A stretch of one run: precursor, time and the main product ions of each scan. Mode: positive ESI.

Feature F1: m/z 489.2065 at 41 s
Mass	Rel. Int.
126.055	6.4
168.066	3.1
190.087	3.6
192.102	52.3
193.106	3.7
194.118	4.9
198.076	3.1
210.077	3.2
236.092	14.1
238.071	3.9
238.108	20.8
246.113	3.2
250.094	3.7
296.099	7.6
309.145	3.2
363.157	4.0
381.166	3.1
387.156	6.1
389.170	3.1
399.159	3.5
417.166	8.2
423.177	3.9
435.177	17.5
436.181	3.1
453.153	3.3
453.187	100.0
454.191	14.5
471.161	7.3
471.198	6.9
489.207	6.8

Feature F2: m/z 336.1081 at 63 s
Mass	Rel. Int.
112.087	2.0
126.055	2.0
144.066	2.0
166.054	2.3
166.087	5.1
174.077	2.6
174.092	2.5
188.071	2.7
229.098	2.9
246.113	3.2
254.103	2.1
256.108	1.9
259.108	3.9
265.096	2.5
271.109	2.7
273.124	3.4
274.072	4.2
277.119	4.0
282.098	2.9
286.093	17.0
292.082	62.0
293.086	5.9
300.108	11.1
300.144	3.8
301.119	3.3
302.115	4.4
304.103	2.8
317.105	2.5
318.098	3.6
318.119	25.5
318.155	8.9
319.125	2.8
336.108	100.0

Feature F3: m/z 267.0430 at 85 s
Mass	Rel. Int.
113.964	100.0
131.974	21.8
151.063	6.5
172.006	4.2
194.081	4.0
208.061	3.1
220.061	7.6
222.077	4.3
244.027	4.0
250.071	3.5

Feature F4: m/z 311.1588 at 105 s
Mass	Rel. Int.
178.087	1.8
180.066	1.6
192.066	1.7
222.077	5.4
223.108	1.7
246.076	1.0
264.087	1.5
266.114	1.6
276.087	2.7
279.134	32.3
280.129	2.2
280.139	1.4
294.098	3.0
311.160	100.0

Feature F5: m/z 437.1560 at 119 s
Mass	Rel. Int.
126.055	3.1
164.071	8.3
182.081	58.4
192.066	59.7
193.069	3.2
210.076	6.7
220.061	4.9
238.071	100.0
239.075	7.0
347.136	4.2
419.147	3.6
437.157	7.6

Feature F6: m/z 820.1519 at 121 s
Mass	Rel. Int.
192.066	11.4
220.061	4.6
237.009	4.5
238.071	12.1
248.001	12.4
263.996	3.4
310.001	52.6
328.012	11.0
441.076	4.7
485.065	8.5
529.055	100.0
530.057	15.4

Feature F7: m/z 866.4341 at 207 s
Mass	Rel. Int.
116.071	4.4
126.055	4.7
138.055	11.3
152.071	4.1
164.071	3.7
166.087	3.8
171.077	3.4
180.066	3.3
180.102	3.2
185.092	3.6
192.102	15.9
194.118	4.6
196.871	3.1
203.139	4.2
204.087	3.2
237.124	4.1
244.131	3.1
251.103	3.1
270.098	3.9
287.123	3.0
304.119	3.4
318.113	7.6
346.107	32.0
429.145	9.9
447.155	11.9
486.163	4.4
512.182	100.0
513.184	12.9
530.192	46.7
531.194	6.5
611.251	5.2
629.260	41.6
630.263	5.6
646.603	3.2

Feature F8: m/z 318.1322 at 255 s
Mass	Rel. Int.
160.037	8.9
203.055	7.8
204.063	96.9
205.067	5.5
218.080	3.1
228.102	5.8
272.129	6.2
286.108	14.0
300.124	9.4
318.132	100.0

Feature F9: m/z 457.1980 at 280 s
Mass	Rel. Int.
138.055	19.8
156.066	3.8
184.061	56.4
228.139	3.8
274.144	100.0
275.148	9.3
422.126	3.1

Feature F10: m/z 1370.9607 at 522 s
Mass	Rel. Int.
495.266	23.7
551.329	66.7
552.331	6.3
607.392	100.0
608.396	12.5
663.455	72.2
664.459	6.0

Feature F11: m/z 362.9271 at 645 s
Mass	Rel. Int.
158.964	100.0
226.952	20.0
295.116	3.1
321.131	4.8
321.168	3.6

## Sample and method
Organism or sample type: Herbiconiux sp. YR403
Mass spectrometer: Q Exactive
Extract: methanol-water (1:1)
Medium: R2A
Method: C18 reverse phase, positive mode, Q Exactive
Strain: Herbiconiux sp. YR403
Material: culture supernatant
Dataset: Populus trees 153 microbial isolates
